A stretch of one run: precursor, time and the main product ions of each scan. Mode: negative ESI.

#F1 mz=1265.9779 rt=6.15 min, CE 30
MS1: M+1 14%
<91.8079, 1000>
<1015.4745, 186>
<790.3173, 140>
<127.4057, 128>
<130.2657, 122>
<92.3408, 114>
<153.9758, 113>
<79.3153, 105>
<64.7359, 98>
<64.2640, 91>

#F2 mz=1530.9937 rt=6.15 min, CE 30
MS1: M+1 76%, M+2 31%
<255.2327, 1000>
<480.3085, 531>
<782.6449, 59>
<91.8059, 52>
<1307.6954, 52>
<780.3181, 51>
<825.4334, 49>
<1148.6980, 49>
<91.8107, 47>
<149.9491, 45>
<151.0587, 40>
<130.0462, 39>
<55.7890, 39>
<116.5187, 36>

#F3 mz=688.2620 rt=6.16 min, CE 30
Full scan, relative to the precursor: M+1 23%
<90.9334, 1000>
<146.9232, 418>
<78.9589, 105>
<639.9817, 93>
<606.5114, 90>
<57.8994, 76>

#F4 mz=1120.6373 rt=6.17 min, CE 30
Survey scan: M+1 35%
<61.9879, 1000>
<255.2338, 563>
<129.9758, 354>
<967.0400, 223>
<203.1467, 165>
<207.0646, 158>
<218.8872, 158>
<264.9168, 154>
<88.9845, 139>
<53.9854, 110>

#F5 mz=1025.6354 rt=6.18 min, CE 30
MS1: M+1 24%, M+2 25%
<255.2327, 1000>
<480.3072, 708>
<224.0675, 71>
<688.8258, 69>
<302.7128, 51>

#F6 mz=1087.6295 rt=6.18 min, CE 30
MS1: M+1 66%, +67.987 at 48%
<96.9696, 1000>
<592.3008, 251>
<96.9599, 233>
<78.9589, 102>
<142.0910, 79>
<281.2489, 76>
<597.9210, 71>
<1019.4955, 71>
<162.8833, 70>
<245.3102, 67>
<378.9758, 66>
<399.4528, 66>
<220.2599, 63>
<107.8941, 59>

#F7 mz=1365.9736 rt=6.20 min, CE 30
<1334.3112, 1000>
<1011.4304, 989>
<1120.1239, 912>
<799.8425, 869>
<681.2564, 851>
<733.6719, 815>
<226.2709, 729>
<99.9402, 711>
<82.0517, 684>

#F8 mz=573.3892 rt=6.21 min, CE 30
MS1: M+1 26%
<288.2925, 1000>
<513.3689, 344>
<224.0686, 75>

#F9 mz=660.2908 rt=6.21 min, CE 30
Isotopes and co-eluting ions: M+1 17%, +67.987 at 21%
<96.9695, 1000>
<164.9574, 334>
<164.9269, 88>
<78.9590, 82>
<323.7149, 53>
<86.9042, 44>
<65.9323, 41>
<56.0727, 38>

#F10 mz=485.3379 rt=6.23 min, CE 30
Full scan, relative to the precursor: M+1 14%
<288.2927, 1000>
<485.3372, 65>

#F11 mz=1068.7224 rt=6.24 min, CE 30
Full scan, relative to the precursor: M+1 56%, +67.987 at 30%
<288.2929, 1000>
<255.2327, 827>
<513.3691, 595>
<480.3106, 585>
<224.0695, 133>
<459.1883, 70>
<733.8043, 70>
<201.9522, 67>
<741.0215, 67>
<78.9591, 63>
<227.2821, 63>
<510.4241, 62>
<56.0450, 50>

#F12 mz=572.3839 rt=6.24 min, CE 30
<287.2863, 1000>
<288.2924, 545>
<512.3636, 327>
<513.3709, 174>
<224.0699, 83>
<287.2542, 33>

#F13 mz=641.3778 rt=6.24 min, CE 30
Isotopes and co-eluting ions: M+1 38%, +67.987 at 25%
<112.9856, 1000>
<146.0460, 212>
<61.9880, 87>
<288.2956, 47>
<378.2429, 45>
<433.1411, 45>
<412.7732, 40>
<351.3969, 38>
<473.5735, 37>
<128.1727, 32>

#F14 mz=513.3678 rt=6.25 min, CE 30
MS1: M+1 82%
<288.2926, 1000>
<513.3705, 148>
<224.0694, 87>
<78.9587, 38>

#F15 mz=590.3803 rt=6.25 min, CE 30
<61.9881, 1000>
<305.2473, 108>
<513.3726, 31>
<288.2925, 30>

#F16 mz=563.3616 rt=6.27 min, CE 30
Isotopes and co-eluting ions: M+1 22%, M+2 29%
<288.2927, 1000>
<513.3669, 347>
<224.0693, 95>

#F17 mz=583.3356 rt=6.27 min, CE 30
<61.9881, 1000>
<288.2933, 68>
<546.4229, 43>
<371.7690, 34>
<99.0621, 34>

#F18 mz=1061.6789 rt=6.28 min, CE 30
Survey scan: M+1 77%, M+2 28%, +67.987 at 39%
<281.2477, 1000>
<506.3240, 727>
<255.2331, 707>
<480.3090, 580>
<715.1638, 109>
<827.1164, 103>
<896.4789, 102>
<251.8483, 91>
<153.9502, 86>
<100.9356, 76>
<57.9164, 74>

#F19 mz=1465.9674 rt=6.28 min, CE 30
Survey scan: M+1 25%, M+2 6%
<1427.4819, 1000>
<1355.3032, 974>
<479.0230, 888>
<147.1027, 845>
<552.5909, 844>
<171.2071, 775>
<77.9403, 745>

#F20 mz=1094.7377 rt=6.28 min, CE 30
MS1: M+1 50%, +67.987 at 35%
<288.2923, 1000>
<281.2488, 731>
<513.3662, 613>
<506.3252, 518>
<520.5009, 99>
<754.0239, 88>
<224.0695, 87>
<727.7021, 86>
<579.8205, 84>
<499.6504, 84>
<951.6516, 83>
<332.7925, 80>
<358.7780, 77>
<190.8630, 77>

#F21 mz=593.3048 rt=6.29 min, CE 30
<308.2681, 1000>
<307.2643, 696>
<78.9590, 521>
<357.0875, 340>
<96.9694, 328>
<533.3451, 221>
<593.3049, 145>
<532.3404, 86>

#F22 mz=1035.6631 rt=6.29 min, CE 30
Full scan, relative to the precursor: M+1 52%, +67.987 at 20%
<255.2336, 1000>
<480.3095, 643>
<324.6991, 138>
<467.9333, 135>
<196.1314, 122>
<217.2088, 120>
<72.9733, 100>

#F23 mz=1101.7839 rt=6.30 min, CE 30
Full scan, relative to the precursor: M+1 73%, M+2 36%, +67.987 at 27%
<288.2927, 1000>
<513.3690, 561>
<224.0685, 70>
<832.3792, 62>
<727.4219, 57>
<397.1379, 53>

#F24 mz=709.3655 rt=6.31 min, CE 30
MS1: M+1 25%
<112.9856, 1000>
<91.8081, 102>
<112.7247, 69>
<342.9942, 66>
<162.7376, 58>
<83.7783, 53>

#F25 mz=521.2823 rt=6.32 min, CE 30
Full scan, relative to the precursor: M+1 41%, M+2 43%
<256.2359, 1000>
<255.2337, 597>
<277.1216, 546>
<453.2814, 294>
<423.8648, 168>
<427.1043, 167>
<351.1103, 166>
<146.0829, 144>

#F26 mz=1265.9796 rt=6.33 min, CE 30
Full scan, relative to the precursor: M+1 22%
<575.4913, 1000>
<496.9820, 798>
<95.9907, 768>
<197.8107, 746>
<60.0188, 612>

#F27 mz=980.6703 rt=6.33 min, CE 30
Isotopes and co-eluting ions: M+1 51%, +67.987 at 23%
<255.2334, 1000>
<452.2782, 461>
<288.2929, 78>
<588.4689, 61>
<685.2119, 51>
<125.1100, 48>
<110.9256, 43>
<196.0396, 41>
<256.2369, 38>
<164.1984, 37>
<57.9875, 33>

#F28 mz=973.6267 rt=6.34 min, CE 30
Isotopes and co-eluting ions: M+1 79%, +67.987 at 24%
<255.2330, 1000>
<452.2790, 316>
<196.0376, 102>
<281.2474, 49>
<915.9800, 34>
<251.3159, 31>
<538.9196, 31>

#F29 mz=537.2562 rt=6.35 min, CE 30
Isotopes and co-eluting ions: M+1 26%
<255.2327, 1000>
<61.9880, 233>
<452.2759, 193>
<537.2557, 131>
<256.2357, 67>
<196.0380, 61>
<453.2808, 41>
<403.0426, 32>
<499.9718, 30>

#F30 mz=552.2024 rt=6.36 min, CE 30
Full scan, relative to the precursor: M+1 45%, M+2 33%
<152.9961, 1000>
<552.2031, 977>
<78.9589, 960>
<255.2339, 676>
<256.2379, 292>
<141.9600, 290>
<196.8949, 254>
<179.8914, 219>
<178.8847, 197>
<350.1150, 195>
<288.9984, 167>
<341.9948, 166>
<129.1466, 160>
<92.1057, 145>

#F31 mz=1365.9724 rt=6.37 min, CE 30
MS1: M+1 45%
<588.8619, 1000>
<243.8130, 912>
<153.1835, 872>
<80.0480, 825>

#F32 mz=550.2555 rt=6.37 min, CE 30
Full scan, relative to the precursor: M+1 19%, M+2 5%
<255.2330, 1000>
<452.2778, 323>
<96.9601, 142>
<196.0381, 96>
<61.9879, 32>

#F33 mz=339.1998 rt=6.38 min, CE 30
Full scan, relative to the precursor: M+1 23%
<339.1997, 1000>
<183.0122, 64>
<136.8350, 12>
<82.9911, 11>
<255.9661, 10>
<120.9365, 10>
<71.9799, 9>

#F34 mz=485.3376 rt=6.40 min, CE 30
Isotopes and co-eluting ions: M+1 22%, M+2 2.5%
<288.2925, 1000>
<485.3372, 102>
<196.0382, 35>

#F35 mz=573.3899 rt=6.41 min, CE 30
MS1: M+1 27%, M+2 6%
<288.2926, 1000>
<513.3687, 374>
<224.0695, 97>
<78.9589, 37>

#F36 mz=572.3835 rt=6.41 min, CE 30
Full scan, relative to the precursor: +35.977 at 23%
<287.2863, 1000>
<255.2331, 994>
<512.3633, 366>
<288.2935, 357>
<452.2816, 300>
<96.9600, 163>
<196.0387, 80>
<513.3673, 70>
<78.9589, 67>
<224.0695, 63>
<256.2385, 54>
<405.8083, 44>
<247.9128, 42>
<535.9745, 40>

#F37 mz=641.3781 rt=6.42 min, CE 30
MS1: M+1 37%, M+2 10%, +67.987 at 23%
<112.9857, 1000>
<334.7862, 93>
<259.8622, 90>
<450.8334, 87>
<291.6811, 85>
<226.1706, 85>
<223.2824, 82>
<625.7987, 82>
<227.8671, 82>
<368.1319, 81>
<218.9955, 80>
<126.0017, 73>

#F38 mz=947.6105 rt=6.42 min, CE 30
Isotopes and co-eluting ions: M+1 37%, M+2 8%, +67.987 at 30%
<255.2331, 1000>
<452.2768, 466>
<337.3564, 68>
<243.0272, 66>
<479.2218, 59>
<297.1808, 52>

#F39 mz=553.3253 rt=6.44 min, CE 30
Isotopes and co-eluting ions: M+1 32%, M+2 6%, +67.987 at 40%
<288.2927, 1000>
<485.3383, 326>
<255.2325, 100>
<196.0380, 75>
<78.9589, 67>

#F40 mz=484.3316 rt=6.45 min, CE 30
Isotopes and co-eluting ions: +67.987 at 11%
<287.2863, 1000>
<288.2924, 332>
<484.3328, 142>
<196.0381, 141>
<78.9590, 59>
<140.0115, 52>
<287.2543, 32>

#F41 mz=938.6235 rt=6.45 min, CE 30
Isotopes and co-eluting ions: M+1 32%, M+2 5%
<288.2929, 1000>
<255.2332, 879>
<485.3363, 444>
<452.2774, 364>
<196.0383, 137>
<658.2120, 80>
<397.4760, 76>
<236.2193, 67>
<56.9595, 63>

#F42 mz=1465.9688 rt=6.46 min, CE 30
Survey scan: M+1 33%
<91.8101, 1000>
<1153.8669, 543>
<309.3108, 462>
<91.8052, 450>
<79.2438, 430>
<228.4260, 396>
<157.2844, 395>
<79.9320, 375>
<89.5734, 375>
<73.7205, 370>
<89.1495, 369>
<73.8525, 368>
<55.3273, 352>
<64.5581, 347>

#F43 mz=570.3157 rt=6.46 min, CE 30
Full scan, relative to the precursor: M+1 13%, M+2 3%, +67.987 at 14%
<288.2924, 1000>
<485.3369, 226>
<61.9881, 211>
<570.3132, 118>
<289.2958, 117>
<196.0384, 113>
<418.8629, 34>
<78.9588, 32>

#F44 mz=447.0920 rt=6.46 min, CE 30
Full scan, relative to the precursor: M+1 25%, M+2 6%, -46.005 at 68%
<329.0479, 1000>
<155.0146, 918>
<96.9927, 658>
<175.0208, 521>
<105.0177, 399>
<231.0132, 357>
<311.0367, 207>
<94.9968, 183>
<173.0246, 167>
<133.0129, 163>
<309.0407, 129>
<225.0098, 110>
<169.7905, 102>
<127.8536, 96>

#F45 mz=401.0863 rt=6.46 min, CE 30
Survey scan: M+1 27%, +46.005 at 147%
<155.0145, 1000>
<96.9924, 694>
<105.0176, 251>
<175.0220, 194>
<329.0506, 179>
<94.9970, 127>
<376.2636, 121>

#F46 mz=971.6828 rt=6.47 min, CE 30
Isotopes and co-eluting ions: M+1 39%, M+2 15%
<288.2924, 1000>
<485.3395, 420>
<196.0381, 59>
<78.9586, 31>

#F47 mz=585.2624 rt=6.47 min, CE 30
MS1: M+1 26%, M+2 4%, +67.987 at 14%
<152.9960, 1000>
<78.9590, 879>
<288.2931, 807>
<585.2603, 779>
<299.2587, 682>
<300.2633, 575>
<196.8943, 528>
<141.9604, 214>
<179.8922, 214>
<342.7645, 146>
<205.9320, 145>
<471.9376, 143>
<412.2423, 142>
<383.7171, 140>

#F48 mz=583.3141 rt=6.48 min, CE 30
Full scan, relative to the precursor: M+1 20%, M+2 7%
<288.2927, 1000>
<485.3366, 308>
<61.9881, 164>
<96.9599, 111>
<196.0379, 88>
<78.9591, 42>

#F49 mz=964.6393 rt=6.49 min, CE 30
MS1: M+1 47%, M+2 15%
<281.2484, 1000>
<288.2926, 936>
<478.2941, 380>
<485.3403, 352>
<196.0382, 160>
<701.1241, 45>
<918.2714, 39>
<394.8007, 37>
<140.0115, 35>
<613.6123, 35>
<654.0239, 33>
<78.9593, 32>

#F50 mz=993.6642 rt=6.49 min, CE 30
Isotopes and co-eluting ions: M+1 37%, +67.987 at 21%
<288.2925, 1000>
<485.3378, 307>
<737.6213, 63>
<287.8143, 61>
<140.0112, 61>
<779.5071, 61>
<586.7430, 59>
<759.9939, 58>
<196.0380, 57>
<631.8243, 55>
<484.6517, 50>
<211.2189, 50>
<214.1391, 48>

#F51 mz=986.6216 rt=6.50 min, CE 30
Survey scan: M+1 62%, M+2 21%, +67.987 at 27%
<288.2929, 1000>
<281.2483, 954>
<485.3379, 330>
<478.2907, 167>
<196.0389, 129>
<895.6440, 81>
<542.8530, 80>
<196.8467, 77>
<469.3870, 75>
<97.9234, 70>
<67.9825, 61>
<79.9053, 58>

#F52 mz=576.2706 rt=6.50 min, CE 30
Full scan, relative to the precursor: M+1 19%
<281.2483, 1000>
<478.2936, 439>
<96.9599, 147>
<196.0379, 60>
<170.8417, 33>
<369.8157, 31>
<120.9715, 31>
<185.2102, 30>
<61.9879, 30>

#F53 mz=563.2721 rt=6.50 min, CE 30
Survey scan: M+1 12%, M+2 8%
<281.2486, 1000>
<61.9881, 217>
<478.2936, 178>
<563.2717, 118>
<282.2512, 118>
<288.2927, 92>
<196.0382, 54>
<479.2992, 39>

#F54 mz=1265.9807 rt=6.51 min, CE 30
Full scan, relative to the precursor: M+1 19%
<1070.1415, 1000>
<847.1237, 966>
<91.8068, 937>
<212.5250, 804>
<81.2817, 794>
<140.0495, 738>
<108.3567, 727>
<56.1117, 692>
<50.6457, 669>
<55.3054, 614>

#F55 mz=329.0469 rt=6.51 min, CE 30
<231.0123, 1000>
<155.0148, 450>
<96.9924, 437>
<175.0210, 428>
<329.0495, 342>
<105.0176, 307>
<152.9846, 286>
<211.0077, 274>
<313.9859, 248>
<105.9822, 199>

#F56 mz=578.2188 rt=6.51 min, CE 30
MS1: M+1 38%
<152.9959, 1000>
<196.8950, 764>
<578.2141, 752>
<78.9590, 589>
<281.2481, 470>
<141.9601, 198>
<542.1953, 164>
<282.2491, 140>
<179.8915, 132>
<99.9256, 122>
<115.9204, 109>
<178.8851, 92>
<203.8918, 82>
<302.1302, 80>

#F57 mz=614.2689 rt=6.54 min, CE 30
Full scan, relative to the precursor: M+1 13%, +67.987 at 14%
<281.2487, 1000>
<478.2954, 412>
<196.0384, 77>
<404.8919, 41>
<611.7859, 34>
<379.0962, 31>

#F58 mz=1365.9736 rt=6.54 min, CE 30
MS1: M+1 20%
<952.7524, 1000>
<1045.7963, 873>
<1300.7391, 873>
<387.7624, 817>
<643.8945, 792>
<772.7849, 789>
<348.3889, 769>
<773.2763, 763>
<160.0593, 740>
<168.7903, 700>
<62.9518, 658>

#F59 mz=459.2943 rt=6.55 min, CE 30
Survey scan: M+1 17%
<459.2943, 1000>
<373.1828, 99>
<51.0349, 35>
<174.0319, 28>
<127.8526, 26>
<349.1732, 26>
<274.7020, 26>
<126.1121, 26>

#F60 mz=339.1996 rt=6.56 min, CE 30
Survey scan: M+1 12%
<339.1997, 1000>
<183.0123, 60>
<321.9482, 13>
<158.1741, 13>
<147.0925, 12>
<94.9620, 12>
<74.1072, 10>

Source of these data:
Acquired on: Thermo Q Exactive Orbitrap
This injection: method: negative mode; run type: pooled QC; sample source: Heart; genotype: CHCHD10 S55L Het; treatment: High Fat Diet
Data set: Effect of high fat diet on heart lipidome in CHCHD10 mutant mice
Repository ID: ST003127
